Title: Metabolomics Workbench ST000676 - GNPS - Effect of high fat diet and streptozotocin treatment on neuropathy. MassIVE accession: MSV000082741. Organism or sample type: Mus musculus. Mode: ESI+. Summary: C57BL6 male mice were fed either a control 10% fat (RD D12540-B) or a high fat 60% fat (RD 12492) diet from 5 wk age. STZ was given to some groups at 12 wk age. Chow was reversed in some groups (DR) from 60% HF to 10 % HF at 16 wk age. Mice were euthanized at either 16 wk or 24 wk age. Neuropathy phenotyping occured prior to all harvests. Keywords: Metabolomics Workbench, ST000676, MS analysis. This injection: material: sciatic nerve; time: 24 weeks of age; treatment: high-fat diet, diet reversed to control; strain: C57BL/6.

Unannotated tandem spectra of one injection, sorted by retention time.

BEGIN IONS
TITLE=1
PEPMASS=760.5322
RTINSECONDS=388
125.000 3
184.074 100
185.077 45
186.078 20
385.276 4
758.149 9
END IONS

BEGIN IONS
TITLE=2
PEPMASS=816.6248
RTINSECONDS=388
184.073 12
631.566 79
675.535 27
758.570 100
END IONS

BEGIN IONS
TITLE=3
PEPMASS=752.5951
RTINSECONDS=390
184.072 4
262.250 6
554.534 3
572.536 16
579.530 100
590.566 2
611.526 7
734.596 42
END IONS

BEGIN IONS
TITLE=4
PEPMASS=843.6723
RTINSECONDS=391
184.072 12
657.574 2
658.577 9
784.584 9
785.586 100
END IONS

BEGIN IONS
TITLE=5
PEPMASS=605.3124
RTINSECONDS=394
69.071 1
111.114 1
117.011 5
265.251 1
267.262 2
337.272 2
441.294 1
570.448 1
575.306 24
605.315 100
END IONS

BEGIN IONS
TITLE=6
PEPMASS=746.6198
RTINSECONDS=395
184.073 100
311.258 17
313.274 20
339.289 10
549.487 49
566.543 10
567.499 17
605.543 10
728.594 30
744.185 12
END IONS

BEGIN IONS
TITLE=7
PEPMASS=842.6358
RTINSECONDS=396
184.073 10
657.579 28
784.586 100
END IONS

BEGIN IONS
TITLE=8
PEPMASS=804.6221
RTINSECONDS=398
184.072 12
605.549 12
619.564 4
621.489 2
746.570 100
END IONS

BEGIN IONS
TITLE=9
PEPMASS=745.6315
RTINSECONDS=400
264.268 10
265.272 7
535.531 5
546.524 6
547.528 29
564.533 7
565.538 34
583.548 4
604.532 4
727.592 100
END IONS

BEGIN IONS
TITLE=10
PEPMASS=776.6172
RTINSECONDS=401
184.073 16
385.273 31
386.277 59
387.280 37
390.276 20
391.278 27
392.283 14
591.537 17
635.529 43
718.573 100
END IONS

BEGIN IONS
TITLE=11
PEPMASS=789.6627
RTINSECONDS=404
184.072 16
603.530 10
604.535 100
605.548 5
731.600 46
754.610 4
772.610 5
END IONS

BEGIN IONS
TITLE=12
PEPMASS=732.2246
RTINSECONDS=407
125.000 4
184.073 100
185.075 6
264.268 3
265.271 3
549.550 3
550.547 3
591.529 4
713.602 16
714.613 4
END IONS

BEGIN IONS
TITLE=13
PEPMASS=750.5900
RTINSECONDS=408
203.180 4
269.228 3
292.300 4
361.274 100
364.261 16
387.290 41
390.277 68
484.282 11
609.525 63
732.530 6
END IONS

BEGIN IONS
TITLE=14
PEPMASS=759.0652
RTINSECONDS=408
125.000 2
184.073 100
185.075 11
698.478 3
726.556 3
734.554 8
740.640 3
756.557 10
757.548 7
759.067 8
END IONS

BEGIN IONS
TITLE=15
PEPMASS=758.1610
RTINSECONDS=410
125.000 2
184.072 100
185.075 5
480.308 2
740.610 3
755.610 3
END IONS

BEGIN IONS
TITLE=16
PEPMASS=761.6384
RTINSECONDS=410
86.098 5
125.000 10
184.072 100
184.857 7
184.961 6
185.074 39
496.337 4
497.341 6
578.520 3
759.159 25
END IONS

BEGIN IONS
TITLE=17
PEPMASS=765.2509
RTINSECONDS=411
184.072 100
185.076 51
186.077 67
187.080 16
188.081 4
578.521 6
580.526 6
624.504 10
624.536 5
761.585 35
END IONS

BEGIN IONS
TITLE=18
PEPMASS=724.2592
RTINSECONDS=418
269.233 10
339.294 16
361.272 100
364.260 45
386.254 8
484.291 12
577.528 56
582.550 7
583.510 40
583.539 15
END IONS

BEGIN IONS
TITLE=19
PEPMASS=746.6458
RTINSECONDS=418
184.074 9
603.536 13
604.539 22
605.542 100
END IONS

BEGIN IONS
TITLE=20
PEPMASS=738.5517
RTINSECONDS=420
262.249 1
263.258 2
280.300 1
293.280 1
361.272 22
378.276 13
484.284 2
558.555 1
597.521 7
738.545 100
END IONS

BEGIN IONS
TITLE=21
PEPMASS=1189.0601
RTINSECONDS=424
993.651 7
1050.188 7
1087.339 6
1120.357 33
1120.696 11
1173.260 9
1183.383 100
1183.714 39
1184.052 6
1189.060 11
END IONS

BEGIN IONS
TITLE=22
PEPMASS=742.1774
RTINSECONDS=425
264.267 13
278.284 5
282.277 4
544.546 12
550.548 3
562.556 34
580.566 8
601.521 4
627.539 4
724.606 100
END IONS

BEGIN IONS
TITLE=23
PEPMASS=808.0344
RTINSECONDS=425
184.073 3
262.252 16
263.256 11
609.579 12
626.582 6
627.589 42
645.601 6
749.501 3
789.642 100
790.653 3
END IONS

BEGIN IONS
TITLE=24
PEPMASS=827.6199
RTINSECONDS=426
184.072 17
603.534 100
612.562 13
628.538 15
647.615 31
665.618 17
769.580 13
792.642 34
809.661 29
810.644 25
END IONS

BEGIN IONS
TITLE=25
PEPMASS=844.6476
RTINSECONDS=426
184.073 6
659.595 100
786.599 50
END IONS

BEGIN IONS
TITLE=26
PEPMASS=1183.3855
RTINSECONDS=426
937.110 9
993.648 8
1050.183 8
1087.344 9
1120.359 39
1120.692 12
1123.718 8
1173.266 11
1177.711 8
1183.382 100
END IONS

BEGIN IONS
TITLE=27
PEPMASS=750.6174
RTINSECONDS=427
184.073 88
185.077 27
313.274 41
314.279 42
361.272 66
387.290 25
390.277 39
552.505 40
553.509 100
609.520 38
END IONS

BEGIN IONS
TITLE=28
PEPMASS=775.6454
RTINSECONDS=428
184.073 93
185.076 17
313.273 34
314.277 26
339.291 35
340.293 34
577.518 22
578.523 100
596.532 35
613.595 14
END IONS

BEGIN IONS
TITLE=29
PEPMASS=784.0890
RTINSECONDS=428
184.073 100
577.516 13
600.510 45
603.591 13
621.592 16
641.560 14
642.553 37
724.499 31
725.499 14
766.623 47
END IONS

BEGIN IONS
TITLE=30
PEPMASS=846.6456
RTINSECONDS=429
184.073 6
659.594 11
660.595 20
661.603 100
705.578 2
787.599 6
788.605 36
END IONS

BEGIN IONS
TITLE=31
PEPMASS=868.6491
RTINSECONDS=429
184.072 6
397.365 3
683.595 100
810.601 80
END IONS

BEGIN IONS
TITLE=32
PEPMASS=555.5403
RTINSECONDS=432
264.267 11
265.272 26
266.275 22
267.276 7
284.285 4
519.522 11
535.532 8
536.530 6
537.530 100
555.543 24
END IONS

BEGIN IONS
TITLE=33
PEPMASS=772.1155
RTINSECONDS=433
184.073 4
264.268 12
562.555 6
574.556 30
576.571 4
592.567 38
610.574 6
754.620 100
END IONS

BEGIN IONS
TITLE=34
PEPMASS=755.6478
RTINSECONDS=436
252.267 5
264.268 34
265.273 23
563.559 12
574.554 18
575.558 100
577.574 15
592.564 6
593.570 34
614.558 52
END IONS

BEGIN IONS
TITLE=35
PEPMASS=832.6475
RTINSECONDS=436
184.074 12
264.268 8
634.589 4
647.598 10
652.603 19
670.612 3
774.600 100
814.652 48
832.658 82
END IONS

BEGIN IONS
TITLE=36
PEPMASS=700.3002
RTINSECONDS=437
292.306 21
311.249 69
313.271 100
337.290 37
362.246 8
364.267 15
390.270 40
390.285 80
559.492 19
END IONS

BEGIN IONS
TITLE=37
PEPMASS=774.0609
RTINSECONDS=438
184.074 100
185.076 5
186.078 3
264.269 3
575.560 9
593.568 9
594.579 2
755.622 32
756.630 5
772.132 4
END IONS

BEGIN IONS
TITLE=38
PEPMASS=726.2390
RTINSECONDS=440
337.255 4
337.273 18
339.290 100
388.251 55
388.273 15
390.262 12
390.287 15
585.495 15
585.523 74
587.536 29
END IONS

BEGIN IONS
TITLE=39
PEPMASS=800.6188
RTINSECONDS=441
184.071 11
337.274 6
341.302 8
601.575 5
602.575 13
603.526 17
620.588 16
621.545 5
782.640 56
800.627 100
END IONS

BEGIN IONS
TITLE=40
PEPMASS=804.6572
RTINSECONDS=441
184.072 14
388.259 18
389.307 4
390.278 7
415.323 14
416.290 2
417.335 41
540.354 2
663.571 23
746.603 100
END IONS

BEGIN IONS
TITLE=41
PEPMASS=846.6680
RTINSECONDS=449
184.073 10
661.611 23
788.615 100
END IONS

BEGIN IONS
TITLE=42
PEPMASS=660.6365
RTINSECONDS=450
308.293 11
313.272 9
314.273 9
315.276 11
337.273 13
353.355 8
363.286 8
625.514 16
643.527 30
660.640 100
END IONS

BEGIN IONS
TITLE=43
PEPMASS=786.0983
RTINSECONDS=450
125.000 3
184.073 100
264.265 5
588.574 14
606.581 16
623.612 2
767.644 10
768.632 50
END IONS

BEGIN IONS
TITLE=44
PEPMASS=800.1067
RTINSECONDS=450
184.073 26
602.582 11
619.584 11
620.595 56
638.605 100
781.633 23
782.648 15
788.615 22
789.621 24
800.096 7
END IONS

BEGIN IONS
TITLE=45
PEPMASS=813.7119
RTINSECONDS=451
184.073 100
185.076 27
186.077 9
264.267 2
615.586 11
632.601 3
633.598 15
795.655 50
811.078 4
END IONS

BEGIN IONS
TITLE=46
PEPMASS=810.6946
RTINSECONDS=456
184.072 8
264.267 6
605.546 13
612.596 10
627.532 35
629.604 11
630.610 42
648.624 23
751.526 55
792.662 100
END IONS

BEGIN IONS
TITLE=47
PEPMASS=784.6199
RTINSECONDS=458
184.073 3
284.293 3
586.592 3
604.602 56
622.613 100
725.506 3
766.647 9
END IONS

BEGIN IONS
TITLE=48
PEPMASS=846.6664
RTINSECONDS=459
184.073 10
661.612 49
788.616 100
END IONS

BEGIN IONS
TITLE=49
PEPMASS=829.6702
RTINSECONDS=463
184.072 7
630.608 5
631.616 14
648.626 12
649.629 50
666.638 18
667.641 100
769.524 11
811.675 58
812.683 11
END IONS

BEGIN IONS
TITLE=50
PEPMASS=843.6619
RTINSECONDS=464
264.268 5
616.599 4
628.601 21
630.615 3
646.611 31
664.623 6
808.665 100
826.676 74
843.659 40
END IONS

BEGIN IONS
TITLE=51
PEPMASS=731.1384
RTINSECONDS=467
294.315 7
307.299 6
339.289 100
340.293 26
392.292 58
393.296 17
462.297 8
589.555 25
590.557 17
712.563 4
END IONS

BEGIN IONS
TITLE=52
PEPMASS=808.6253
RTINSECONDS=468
252.268 4
264.268 37
282.280 4
382.367 3
616.597 17
628.603 100
630.617 18
646.611 38
667.603 3
790.654 5
END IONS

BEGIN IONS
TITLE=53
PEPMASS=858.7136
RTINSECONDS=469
184.071 5
620.604 3
673.598 8
673.625 17
782.647 9
783.662 2
800.649 3
800.690 1
841.711 3
858.713 100
END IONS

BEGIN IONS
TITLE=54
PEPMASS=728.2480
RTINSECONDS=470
265.253 4
292.298 3
305.284 3
337.276 3
339.290 100
390.275 53
392.295 3
462.295 8
587.538 33
710.541 3
END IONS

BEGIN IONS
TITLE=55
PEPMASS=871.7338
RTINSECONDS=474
184.073 14
686.619 5
766.657 4
784.663 3
794.680 2
795.679 8
813.685 100
871.743 86
END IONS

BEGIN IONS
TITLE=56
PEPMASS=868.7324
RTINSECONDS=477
59.063 3
184.073 1
264.268 3
612.605 4
630.618 14
648.628 2
792.671 33
810.680 10
865.965 1
868.732 100
END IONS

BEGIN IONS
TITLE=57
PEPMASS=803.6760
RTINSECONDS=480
184.074 61
185.077 13
606.621 6
622.612 10
623.617 56
624.627 13
640.622 18
641.624 100
662.609 24
786.680 18
END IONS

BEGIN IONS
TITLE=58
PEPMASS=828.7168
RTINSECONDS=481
184.074 8
630.612 5
631.623 2
648.629 58
666.639 100
793.676 8
810.674 9
811.682 8
END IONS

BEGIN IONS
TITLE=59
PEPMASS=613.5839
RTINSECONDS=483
313.274 12
314.277 12
339.288 12
340.292 13
577.514 3
578.523 100
596.535 6
END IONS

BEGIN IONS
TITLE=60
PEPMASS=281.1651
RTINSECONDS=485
121.031 4
122.032 8
123.034 3
149.024 60
150.027 71
151.029 100
205.086 5
206.091 8
207.090 21
281.162 27
END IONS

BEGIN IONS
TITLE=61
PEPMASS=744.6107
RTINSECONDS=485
184.073 6
321.316 4
339.289 100
353.304 17
367.317 4
392.295 9
406.307 58
462.304 7
603.562 53
726.579 5
END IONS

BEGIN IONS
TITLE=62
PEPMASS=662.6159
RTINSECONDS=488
203.179 7
269.227 11
287.237 20
341.305 100
361.274 21
627.534 35
644.630 3
645.545 40
END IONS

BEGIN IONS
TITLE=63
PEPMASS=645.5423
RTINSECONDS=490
264.267 7
265.269 4
269.224 4
278.287 3
287.239 6
341.304 17
627.521 5
627.544 4
627.616 5
645.542 100
END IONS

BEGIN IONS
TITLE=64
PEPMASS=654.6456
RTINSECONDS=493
59.066 2
266.285 3
284.285 3
352.358 2
370.361 3
409.341 2
618.618 6
636.626 69
637.314 15
654.640 100
END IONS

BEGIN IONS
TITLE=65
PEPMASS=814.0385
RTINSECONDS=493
124.999 3
184.073 100
264.268 5
265.272 3
632.630 7
633.635 33
650.640 7
651.646 39
795.685 27
811.087 4
END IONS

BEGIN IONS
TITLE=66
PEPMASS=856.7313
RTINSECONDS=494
657.634 3
658.642 11
659.599 10
675.651 4
676.650 13
677.610 4
694.666 3
780.672 8
838.704 58
856.727 100
END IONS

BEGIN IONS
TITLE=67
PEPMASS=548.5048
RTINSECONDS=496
107.047 14
149.059 28
167.070 19
219.169 4
252.268 3
253.288 6
419.350 78
475.415 86
531.472 22
548.508 100
END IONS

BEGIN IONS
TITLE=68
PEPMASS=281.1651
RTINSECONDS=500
121.030 5
122.031 5
123.036 4
149.023 49
150.026 87
151.029 100
205.089 3
206.090 7
207.093 18
281.165 22
END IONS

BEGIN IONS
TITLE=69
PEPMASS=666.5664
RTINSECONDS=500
264.266 19
311.294 61
369.303 39
393.302 45
407.313 18
575.504 37
630.619 24
631.564 25
648.629 83
666.564 100
END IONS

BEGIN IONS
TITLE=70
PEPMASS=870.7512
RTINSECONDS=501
59.063 4
184.073 5
264.267 4
614.619 5
632.633 17
650.643 3
794.685 41
812.697 13
867.960 2
870.741 100
END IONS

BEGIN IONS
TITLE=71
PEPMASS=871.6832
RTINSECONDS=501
59.063 10
264.267 6
615.621 9
632.630 11
633.636 36
651.645 6
794.679 12
795.687 100
813.698 33
836.692 6
END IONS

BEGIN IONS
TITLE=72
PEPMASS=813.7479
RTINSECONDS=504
184.073 6
264.268 13
265.271 10
614.624 6
615.626 23
617.642 6
632.634 20
633.636 51
651.648 13
795.689 100
END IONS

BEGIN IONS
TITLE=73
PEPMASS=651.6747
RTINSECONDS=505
252.267 2
264.268 24
265.272 20
282.279 3
283.283 3
603.628 2
615.626 12
633.637 100
END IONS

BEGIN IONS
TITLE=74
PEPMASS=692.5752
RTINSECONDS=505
393.300 11
395.314 14
421.334 6
573.483 6
577.518 13
601.514 8
657.570 5
675.572 5
675.596 5
692.583 100
END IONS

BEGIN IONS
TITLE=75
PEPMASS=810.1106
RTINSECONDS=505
264.268 35
419.357 38
421.363 49
626.570 36
630.620 37
632.633 33
750.568 44
791.708 31
792.658 100
792.704 35
END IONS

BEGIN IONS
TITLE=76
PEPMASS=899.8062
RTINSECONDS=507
184.072 10
614.618 2
632.643 6
714.639 6
780.599 2
794.683 30
812.695 15
839.686 11
841.705 100
END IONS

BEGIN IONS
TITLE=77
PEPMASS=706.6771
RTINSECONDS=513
184.073 5
263.235 6
407.316 83
409.331 100
435.347 54
573.486 59
601.518 93
671.560 4
689.571 20
704.343 2
END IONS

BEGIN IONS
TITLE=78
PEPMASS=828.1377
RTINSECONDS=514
184.073 7
264.268 11
265.270 6
278.282 4
629.638 10
647.651 31
687.625 100
809.705 90
810.696 11
828.143 8
END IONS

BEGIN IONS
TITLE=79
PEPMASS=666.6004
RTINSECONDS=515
337.272 4
339.289 8
341.306 9
365.307 9
367.320 10
369.337 4
631.564 100
648.652 15
649.571 5
666.610 57
END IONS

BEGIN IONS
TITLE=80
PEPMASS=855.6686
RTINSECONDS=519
184.073 9
661.624 2
683.605 4
713.639 3
714.649 43
796.578 1
807.588 6
844.679 62
845.676 2
855.671 100
END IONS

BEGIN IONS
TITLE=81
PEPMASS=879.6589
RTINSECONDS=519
683.590 10
738.643 32
738.671 8
807.595 11
820.598 10
833.613 7
866.659 100
870.679 8
871.716 12
876.879 8
END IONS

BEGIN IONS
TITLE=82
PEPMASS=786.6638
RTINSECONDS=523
184.073 5
294.315 3
307.299 3
392.292 48
395.352 100
423.381 2
518.360 7
645.616 32
768.631 4
END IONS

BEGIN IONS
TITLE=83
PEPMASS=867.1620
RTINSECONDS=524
146.981 10
661.611 25
662.613 4
683.593 81
684.597 15
807.586 100
808.590 27
867.163 29
END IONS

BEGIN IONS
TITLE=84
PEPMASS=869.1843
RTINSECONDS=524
184.072 56
684.601 14
685.601 27
808.586 12
809.591 52
844.677 85
845.684 73
866.658 100
867.662 91
869.176 73
END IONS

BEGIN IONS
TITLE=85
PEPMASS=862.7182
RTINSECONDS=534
184.072 1
545.458 2
547.469 3
573.485 10
575.501 2
827.710 13
844.680 2
845.720 3
858.690 2
862.711 100
END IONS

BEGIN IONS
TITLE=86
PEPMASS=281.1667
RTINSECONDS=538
121.028 5
122.032 4
123.037 3
149.023 52
150.025 59
151.028 100
205.087 4
206.089 9
207.091 15
281.166 20
END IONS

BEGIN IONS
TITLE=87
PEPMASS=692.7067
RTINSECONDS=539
59.063 9
301.145 10
302.146 6
413.263 14
414.265 22
577.515 100
634.644 6
674.680 6
675.509 5
675.654 6
END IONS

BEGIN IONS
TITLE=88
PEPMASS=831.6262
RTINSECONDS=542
689.645 14
690.647 100
END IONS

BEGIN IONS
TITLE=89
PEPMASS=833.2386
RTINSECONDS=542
184.073 10
689.644 7
690.645 15
691.648 100
692.656 16
833.246 21
END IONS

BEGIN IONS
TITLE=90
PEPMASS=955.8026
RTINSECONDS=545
59.062 1
184.072 7
870.690 2
872.714 58
895.693 14
896.717 6
897.716 68
952.758 2
955.793 100
END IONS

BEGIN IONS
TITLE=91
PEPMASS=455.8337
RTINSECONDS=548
162.942 3
163.020 3
320.203 2
321.211 100
339.216 3
339.232 4
407.319 24
455.830 40
END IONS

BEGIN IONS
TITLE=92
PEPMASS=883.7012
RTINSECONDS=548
184.073 9
711.627 6
835.619 12
872.711 100
873.711 4
883.700 27
END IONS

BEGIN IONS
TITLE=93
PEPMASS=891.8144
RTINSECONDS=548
504.346 41
574.492 25
576.507 24
590.455 39
602.524 31
689.649 16
707.495 18
856.748 100
872.717 17
874.764 22
END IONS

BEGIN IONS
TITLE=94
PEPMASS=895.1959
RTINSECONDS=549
146.982 10
689.643 26
690.651 4
711.626 79
712.629 18
835.618 100
836.620 38
891.844 5
895.194 48
END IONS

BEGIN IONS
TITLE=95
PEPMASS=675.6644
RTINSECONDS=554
360.353 22
640.629 100
658.640 3
675.667 12
END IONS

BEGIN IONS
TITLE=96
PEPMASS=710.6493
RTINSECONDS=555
265.253 3
409.331 9
411.347 63
437.363 91
439.379 2
549.487 2
577.520 100
605.546 9
693.604 2
END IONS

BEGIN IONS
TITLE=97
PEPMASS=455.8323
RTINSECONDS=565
125.003 2
321.209 100
322.205 2
381.401 2
407.323 18
414.259 7
414.284 3
455.831 54
END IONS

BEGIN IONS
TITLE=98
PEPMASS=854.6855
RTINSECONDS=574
184.075 57
557.459 85
599.520 68
713.640 62
769.633 100
795.584 42
796.669 53
837.640 54
837.672 61
837.706 56
END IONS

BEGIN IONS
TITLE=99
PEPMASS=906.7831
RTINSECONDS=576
577.517 8
589.522 5
601.513 2
603.526 2
607.499 5
615.537 6
633.511 7
871.774 13
889.737 2
906.792 100
END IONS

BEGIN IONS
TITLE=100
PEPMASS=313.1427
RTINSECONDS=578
91.055 82
149.024 100
175.153 3
205.084 28
239.072 9
245.231 3
257.246 3
271.156 3
295.241 4
313.141 14
END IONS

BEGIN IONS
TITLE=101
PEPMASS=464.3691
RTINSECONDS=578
74.098 52
149.021 3
149.041 4
292.290 2
292.302 3
337.186 5
341.022 12
343.026 5
447.129 17
464.372 100
END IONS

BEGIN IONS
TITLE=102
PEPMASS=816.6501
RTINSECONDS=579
184.073 12
517.425 13
519.442 100
521.456 10
545.457 95
573.489 93
575.503 17
599.506 28
601.518 12
799.683 37
END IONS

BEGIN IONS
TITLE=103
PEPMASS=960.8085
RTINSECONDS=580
184.073 6
872.711 11
873.713 100
902.736 3
END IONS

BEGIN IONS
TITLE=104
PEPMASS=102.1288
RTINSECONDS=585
58.068 7
60.047 100
60.083 26
61.068 2
74.097 4
102.127 95
END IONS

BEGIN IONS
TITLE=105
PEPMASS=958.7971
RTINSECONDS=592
184.071 5
900.739 100
958.793 38
END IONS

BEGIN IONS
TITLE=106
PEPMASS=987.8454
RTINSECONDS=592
184.073 5
872.717 12
886.719 7
900.740 100
987.846 13
END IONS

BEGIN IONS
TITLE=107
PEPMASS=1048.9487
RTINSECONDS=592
264.268 6
586.591 4
604.600 8
612.606 5
630.617 11
1030.899 100
END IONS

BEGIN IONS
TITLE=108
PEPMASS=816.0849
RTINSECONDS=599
124.999 3
184.073 100
185.075 3
797.682 5
END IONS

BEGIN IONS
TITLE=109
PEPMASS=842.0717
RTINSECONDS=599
184.073 100
545.446 15
547.461 22
573.476 20
575.485 15
575.504 14
575.529 13
577.518 31
825.664 14
825.701 14
END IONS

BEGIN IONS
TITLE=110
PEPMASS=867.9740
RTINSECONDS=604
88.112 13
184.069 10
311.228 11
523.474 100
571.480 11
579.522 17
595.456 17
623.490 23
808.595 12
851.718 19
END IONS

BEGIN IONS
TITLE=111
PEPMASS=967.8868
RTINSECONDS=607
88.113 100
89.115 11
950.789 3
END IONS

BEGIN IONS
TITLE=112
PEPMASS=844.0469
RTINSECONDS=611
184.072 100
185.069 12
547.466 14
549.490 11
573.485 12
573.503 14
577.517 9
598.487 6
659.588 11
689.662 11
END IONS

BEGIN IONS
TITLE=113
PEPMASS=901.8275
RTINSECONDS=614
184.074 8
599.504 11
600.507 45
601.512 84
602.518 100
603.526 100
604.529 84
605.542 7
866.760 9
884.771 87
END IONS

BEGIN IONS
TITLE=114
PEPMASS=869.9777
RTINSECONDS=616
184.073 100
523.501 17
524.479 31
571.464 18
573.491 30
589.536 30
598.497 19
599.496 97
851.730 17
853.742 17
END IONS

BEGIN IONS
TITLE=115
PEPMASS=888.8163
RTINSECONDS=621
587.501 22
588.506 72
589.513 100
590.522 86
591.526 97
600.503 28
601.512 46
602.521 67
603.525 79
871.764 62
END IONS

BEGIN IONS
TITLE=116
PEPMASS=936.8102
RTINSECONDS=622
589.517 12
591.532 16
615.530 3
637.517 5
639.533 2
649.520 4
651.533 2
854.727 13
919.773 6
936.802 100
END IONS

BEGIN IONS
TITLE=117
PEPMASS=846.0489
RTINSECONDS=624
184.072 100
185.076 15
547.469 7
547.494 5
548.465 7
549.491 15
573.485 11
575.504 28
660.609 8
661.613 13
END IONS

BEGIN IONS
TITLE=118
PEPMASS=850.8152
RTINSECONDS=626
549.487 8
550.490 20
551.497 31
552.507 31
553.510 30
575.504 23
576.506 76
577.510 100
578.522 18
579.525 22
END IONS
